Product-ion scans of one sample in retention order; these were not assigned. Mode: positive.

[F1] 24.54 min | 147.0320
(124.0154,100)
(123.9646,17)
(121.9668,22)
(106.0045,38)
(100.9993,20)
(99.0033,24)
(80.9929,21)
(64.9274,31)
(62.9291,37)
(60.9868,16)

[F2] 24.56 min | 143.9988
(124.0151,95)
(121.9662,46)
(106.0046,33)
(100.9993,26)
(99.0035,26)
(82.9885,20)
(80.9929,27)
(64.9274,28)
(62.9824,20)
(62.9290,100)

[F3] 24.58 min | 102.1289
(97.0291,38)
(88.0236,76)
(79.0179,26)
(77.0173,7)
(70.0132,16)
(59.9306,6)
(56.9648,100)

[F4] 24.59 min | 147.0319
(124.0151,100)
(123.9645,10)
(121.9662,14)
(106.0044,33)
(100.9991,12)
(99.0033,11)
(80.9928,13)
(64.9272,15)
(62.9292,15)
(60.9864,10)

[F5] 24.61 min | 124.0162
(99.9480,10)
(97.0285,45)
(88.0233,100)
(84.9597,99)
(79.0181,40)
(72.9370,10)
(70.0129,20)
(57.9353,14)
(56.9648,67)
(55.9343,18)

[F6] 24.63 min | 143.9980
(124.0153,81)
(122.0194,28)
(121.9664,45)
(106.0046,31)
(99.0035,33)
(80.9930,43)
(78.9973,26)
(64.9274,29)
(62.9291,100)
(56.9422,27)

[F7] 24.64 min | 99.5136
(97.0290,25)
(97.0097,10)
(88.0235,64)
(79.0181,52)
(77.0172,4)
(70.0126,13)
(61.0078,5)
(59.9306,7)
(57.9347,20)
(56.9649,100)

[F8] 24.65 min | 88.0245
(84.0030,5)
(81.9371,4)
(74.9979,4)
(74.9385,3)
(72.9373,20)
(71.9399,5)
(57.9349,100)
(55.9344,33)
(54.9377,4)

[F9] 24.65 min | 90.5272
(88.0040,7)
(87.0042,11)
(80.0349,4)
(74.9381,4)
(72.9373,14)
(71.0295,4)
(61.9279,8)
(59.9303,38)
(57.9348,100)
(55.9343,30)

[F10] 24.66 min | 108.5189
(106.0153,31)
(99.9483,27)
(97.0098,82)
(96.0098,29)
(88.0044,59)
(87.0043,65)
(78.9992,13)
(72.9372,22)
(57.9348,100)
(55.9344,23)

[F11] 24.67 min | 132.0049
(116.9721,27)
(115.9642,28)
(106.0152,40)
(98.0075,41)
(97.0098,100)
(89.0023,26)
(88.0045,61)
(78.9986,19)
(59.9305,26)
(57.9348,55)

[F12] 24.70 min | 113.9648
(107.0127,26)
(98.0076,53)
(90.9477,19)
(89.0021,26)
(72.9369,37)
(61.9281,26)
(59.9303,100)
(58.9604,17)
(57.9348,30)
(55.9347,16)

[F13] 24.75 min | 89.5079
(87.0040,47)
(81.9371,8)
(77.9986,5)
(73.9378,2)
(72.9371,65)
(70.9417,5)
(59.9300,5)
(57.9348,9)
(55.9344,100)
(53.9395,4)

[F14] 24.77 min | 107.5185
(105.0148,4)
(99.9480,38)
(96.0095,45)
(90.9479,18)
(87.0040,100)
(86.0064,7)
(81.9376,5)
(77.9987,18)
(72.9371,35)
(55.9343,34)

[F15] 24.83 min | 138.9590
(118.9432,10)
(113.9637,11)
(99.9481,14)
(97.9686,19)
(90.9474,13)
(72.9371,27)
(67.9350,37)
(56.9421,100)
(55.9343,36)
(54.9470,12)

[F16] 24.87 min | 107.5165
(105.0148,5)
(99.9480,43)
(96.0095,58)
(90.9478,19)
(87.0041,100)
(86.0065,8)
(81.9374,6)
(77.9990,18)
(72.9371,38)
(55.9344,36)

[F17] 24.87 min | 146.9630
(124.0152,100)
(106.0041,38)
(100.9987,25)
(99.0035,31)
(97.0075,16)
(82.9889,16)
(80.9928,38)
(78.9972,21)
(62.9820,25)
(60.9864,26)

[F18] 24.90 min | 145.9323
(124.0151,100)
(122.0196,28)
(106.0043,38)
(100.9991,22)
(99.0035,35)
(82.9882,17)
(80.9927,38)
(78.9969,26)
(62.9821,22)
(60.9865,25)

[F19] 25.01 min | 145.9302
(124.0151,100)
(122.0189,26)
(106.0043,38)
(100.9988,29)
(99.0034,31)
(82.9884,22)
(80.9927,39)
(78.9970,27)
(62.9824,20)
(60.9865,25)

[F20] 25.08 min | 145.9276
(142.0255,18)
(124.0153,100)
(122.0197,23)
(106.0043,40)
(100.9989,26)
(99.0033,38)
(80.9927,33)
(78.9969,28)
(62.9821,20)
(60.9865,21)

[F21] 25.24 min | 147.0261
(124.0149,100)
(122.0193,22)
(106.0046,32)
(100.9989,23)
(99.0034,31)
(82.9886,19)
(80.9928,36)
(78.9968,22)
(62.9826,19)
(60.9864,23)

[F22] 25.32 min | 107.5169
(105.0147,7)
(99.9479,39)
(96.0099,63)
(90.9478,21)
(87.0042,100)
(86.0066,7)
(77.9991,13)
(72.9373,31)
(55.9343,40)
(53.9392,6)

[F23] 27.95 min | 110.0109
(99.9483,48)
(97.0101,18)
(96.0096,70)
(90.9476,19)
(87.0044,100)
(77.9985,11)
(72.9373,38)
(59.9303,9)
(57.9350,16)
(55.9343,41)

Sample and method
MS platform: impact II
Study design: Comparison of full-scan, data-dependent and data-independent acquisition modes in untargeted LC-MS metabolomics. A standard mixture of 134 endogenous metabolites and a human urine sample were analysed at high and low amounts. These runs are reversed-phase positive mode DDA.
Sample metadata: dose: High concentration; run type: standard; material: standard mixture of 134 endogenous metabolites; method: reversed-phase, positive mode
Title: MetaboLights MTBLS1572 - GNPS Comparison of Full-Scan, Data-Dependent, and Data-Independent Acquisition Modes in Liquid Chromatography-Mass Spectrometry Based Untargeted Metabolomics.
Repository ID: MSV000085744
